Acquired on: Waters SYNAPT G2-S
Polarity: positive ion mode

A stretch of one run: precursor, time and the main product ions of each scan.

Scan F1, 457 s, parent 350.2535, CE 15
Big peaks	115.090,115.096,119.049,147.115,175.077,176.965,191.076,200.112,241.145,263.103,289.062,294.074,313.099,332.190
Mid-size peaks	133.063,145.101,166.063,171.121,200.840,269.109,311.059,317.176

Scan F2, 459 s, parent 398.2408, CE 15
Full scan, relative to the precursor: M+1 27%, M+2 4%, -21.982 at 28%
Big peaks	398.241

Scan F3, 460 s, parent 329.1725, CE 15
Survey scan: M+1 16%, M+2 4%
Big peaks	141.897,152.096,160.088,182.062,211.064,214.917,232.067,233.080,250.138,315.081,329.173

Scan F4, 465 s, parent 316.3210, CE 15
Big peaks	117.069,122.160,134.906,148.120,151.115,154.071,161.113,176.115,188.071,193.052,225.127,251.140,261.148,272.208,276.124,277.108,292.079,292.758,316.317

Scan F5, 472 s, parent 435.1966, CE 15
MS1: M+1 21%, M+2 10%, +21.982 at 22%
Big peaks	120.017,165.088,185.886,205.065,249.073,252.049,253.159,259.166,281.154,303.939,329.071,329.150,341.305,353.286

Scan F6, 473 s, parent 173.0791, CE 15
Big peaks	103.053,121.073,132.080,142.080,145.081,161.125

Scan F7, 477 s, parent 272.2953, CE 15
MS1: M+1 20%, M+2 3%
Big peaks	100.971,106.072,107.087,119.084,133.100,139.043,171.116,173.121,173.997,177.812,226.047,255.177

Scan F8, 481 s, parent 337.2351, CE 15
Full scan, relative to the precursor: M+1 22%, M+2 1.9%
Big peaks	127.037,136.991,325.144,337.231,337.238

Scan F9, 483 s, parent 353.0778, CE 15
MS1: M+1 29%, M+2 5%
Big peaks	101.023,148.088,158.110,165.872,200.153,205.196,206.907,208.829,217.904,218.827,221.767,226.096,241.732,260.240,308.987,324.118,332.958

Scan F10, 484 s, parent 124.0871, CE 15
Big peaks	100.272

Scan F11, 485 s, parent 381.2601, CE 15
Big peaks	184.887,214.027,219.855,226.035,247.858,259.138,281.123,304.343,308.766,346.839

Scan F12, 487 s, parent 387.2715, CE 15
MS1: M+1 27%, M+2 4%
Big peaks	387.273
Mid-size peaks	133.983,149.025,151.113,197.850,249.115,337.974
Small peaks	184.889,186.885,198.914,262.848,270.249,275.150,295.968,334.044,344.340,348.141,380.785

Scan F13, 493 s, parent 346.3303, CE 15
Big peaks	118.087,123.041,141.071,180.008,207.221,283.872,287.145,289.103

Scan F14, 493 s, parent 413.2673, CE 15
Big peaks	173.136,204.175,255.049,271.270,283.144,297.879,307.154,381.201,413.265
Mid-size peaks	148.932,170.995,220.194,273.094,288.089,295.261,316.978

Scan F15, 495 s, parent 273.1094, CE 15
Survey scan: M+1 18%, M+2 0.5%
Big peaks	133.067,175.101,180.080,196.113,198.120,202.081,215.087,216.110,217.986,227.179,229.102,232.056,257.893,266.120

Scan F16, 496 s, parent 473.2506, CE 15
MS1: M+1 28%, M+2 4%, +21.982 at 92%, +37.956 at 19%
Big peaks	149.133,184.888,185.889,198.008,219.112,272.328,283.261,290.210,296.195,312.056,338.836,344.770,349.927,365.160,371.754,376.243,392.093,401.013,411.256,420.782,440.693,473.253

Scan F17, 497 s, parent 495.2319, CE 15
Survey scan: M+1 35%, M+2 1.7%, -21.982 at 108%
Big peaks	100.036,122.962,160.986,184.077,194.969,200.199,200.863,219.044,226.096,300.864,304.852,311.757,319.231,323.181,329.819,339.290,360.222,416.869,457.213,461.734,483.366,495.231

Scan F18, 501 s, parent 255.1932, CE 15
Big peaks	108.080,123.093,128.052,133.838,146.060,153.070,161.086,174.869,187.110,199.148,204.170,225.075,242.101

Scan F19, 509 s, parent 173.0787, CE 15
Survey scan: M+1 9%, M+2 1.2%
Big peaks	115.055,133.063,158.099,168.515

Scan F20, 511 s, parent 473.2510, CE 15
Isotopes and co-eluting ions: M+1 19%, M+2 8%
Big peaks	473.251
Mid-size peaks	121.945,150.825,184.894,200.860,210.103,250.047,323.244,359.198,362.847,381.833,392.129,406.497,411.179,416.877,429.285,439.143,463.989,467.836
Small peaks	102.970,149.136,157.048,228.822,250.021,277.859,326.711,331.218,342.807,359.184,373.804,390.242,406.771,418.945,443.518,469.210

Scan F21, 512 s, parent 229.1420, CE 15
Big peaks	105.053,107.049,131.061,132.080,141.073,145.078,147.091,148.089,149.142,160.091,161.084,171.094,174.126,198.114,229.143

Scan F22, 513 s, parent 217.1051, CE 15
Big peaks	143.072,163.098,179.117,185.110,217.108

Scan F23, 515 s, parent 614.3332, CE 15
Big peaks	614.331
Mid-size peaks	117.086
Small peaks	128.064,133.086,164.909,184.912,227.202,275.817,276.847,315.662,329.042,343.229,358.359,401.878,410.840,413.872,417.233,421.078,435.903,448.070,452.796,453.470,470.655,471.371,486.579,497.973,502.282,505.267,534.212,553.265,554.516,554.550,566.373,573.265,573.830,599.922

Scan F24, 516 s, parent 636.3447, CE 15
Big peaks	184.883,218.097,250.110,273.003,294.816,299.121,311.293,362.777,363.882,366.142,367.029,409.756,433.041,434.326,452.241,454.388,468.770,471.780,476.990,523.638,527.136,535.927,563.012,566.300,566.922,573.765,619.409
Mid-size peaks	276.901,299.012,312.347,434.668,444.747,484.749,498.692,570.709,571.213

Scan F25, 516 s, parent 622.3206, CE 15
Big peaks	126.937,173.046,177.142,184.892,253.035,268.853,282.828,311.298,312.128,344.816,365.135,365.370,374.726,417.708,417.820,424.665,508.279,509.262,513.415,534.154,558.717,562.488,572.245,608.769,615.025
Mid-size peaks	216.831,256.974,271.086,362.805,448.254,504.256,534.631,552.727,579.772

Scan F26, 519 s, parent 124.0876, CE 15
Big peaks	109.409,109.886,116.324

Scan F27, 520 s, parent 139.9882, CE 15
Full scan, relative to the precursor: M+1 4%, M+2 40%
Big peaks	118.678

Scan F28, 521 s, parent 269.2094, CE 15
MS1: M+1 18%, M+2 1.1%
Big peaks	126.971,130.069,133.068,136.089,141.068,148.087,156.077,179.095,182.001,226.088,252.919,255.259

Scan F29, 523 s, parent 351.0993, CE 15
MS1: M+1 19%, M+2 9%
Big peaks	163.080,164.871,169.125,205.989,218.963,229.075,231.126,236.034,279.197,298.318,298.823,301.880,311.199,340.743,351.097

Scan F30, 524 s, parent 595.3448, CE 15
Big peaks	595.349
Mid-size peaks	128.958,240.038,240.267,315.179,326.996,409.810,464.780,502.856,527.829,540.633,551.658,551.999,560.645,562.988,576.318,583.646
Small peaks	112.959,119.053,159.089,222.909,232.808,244.891,247.866,258.819,368.913,389.205,394.796,402.778,404.188,435.406,440.796,495.268,514.722,537.352,551.294

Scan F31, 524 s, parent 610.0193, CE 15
Big peaks	200.863,266.993,301.072,318.738,338.842,541.331,581.707,610.018
Mid-size peaks	148.084,256.870,295.772,296.783,304.008,335.122,344.190,344.794,356.067,357.432,407.072,421.818,443.053,482.922,488.732,489.053,509.262,515.111,530.685,560.444,561.753,568.794

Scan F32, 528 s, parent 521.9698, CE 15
Big peaks	118.969,184.071,184.079,191.117,232.890,234.052,252.876,252.902,259.121,267.115,330.808,339.156,347.211,380.041,399.133,407.183,415.179,464.371,483.371,504.312,505.164,506.356,521.971

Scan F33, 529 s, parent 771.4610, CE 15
Big peaks	771.455
Mid-size peaks	315.177,771.469
Small peaks	106.950,181.836,184.887,240.228,258.825,274.007,341.868,363.761,365.898,366.863,380.799,385.939,398.829,415.167,487.974,498.719,511.068,522.980,563.811,570.703,570.770,582.855,588.655,588.831,593.857,610.927,623.634,635.765,636.543,671.573,708.248,753.387,766.641

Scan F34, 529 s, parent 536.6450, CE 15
Big peaks	171.061,184.887,194.059,206.892,229.180,241.101,252.918,260.007,287.147,314.969,321.854,326.962,330.200,331.886,339.151,346.780,355.373,357.144,393.130,399.793,420.338,424.229,433.231,460.165,491.251,509.097

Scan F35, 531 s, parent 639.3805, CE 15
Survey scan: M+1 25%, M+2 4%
Big peaks	639.382
Mid-size peaks	283.262,338.167
Small peaks	113.058,121.067,155.069,184.887,218.811,219.750,263.867,272.287,279.877,313.170,322.861,357.423,359.231,367.791,413.822,419.139,424.663,425.803,448.236,453.431,454.938,456.211,466.185,477.472,499.853,505.388,526.188,533.329,541.930,580.719,591.906,601.258,619.780

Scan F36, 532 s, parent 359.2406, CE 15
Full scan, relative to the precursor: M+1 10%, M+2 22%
Big peaks	359.239
Mid-size peaks	219.989,238.736
Small peaks	112.956,129.973,149.114,242.110,245.253,268.298,276.822,321.772,337.319,357.667

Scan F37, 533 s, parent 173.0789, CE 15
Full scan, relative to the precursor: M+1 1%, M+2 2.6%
Big peaks	107.058,117.060,117.070,128.051,132.051,132.080,146.096

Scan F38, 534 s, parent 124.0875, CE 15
Big peaks	105.807,124.087

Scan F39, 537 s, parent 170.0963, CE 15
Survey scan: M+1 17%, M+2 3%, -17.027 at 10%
Big peaks	132.056,141.076,142.064,153.049,153.093,154.072,167.073,170.099

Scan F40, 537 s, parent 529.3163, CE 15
Big peaks	121.063,130.095,135.073,186.914,193.017,200.863,205.098,216.839,218.999,238.045,240.881,250.948,259.111,260.825,343.124,347.782,351.200,422.966,445.791,460.943,469.081,479.256,484.174,497.312,512.472,517.770,529.316
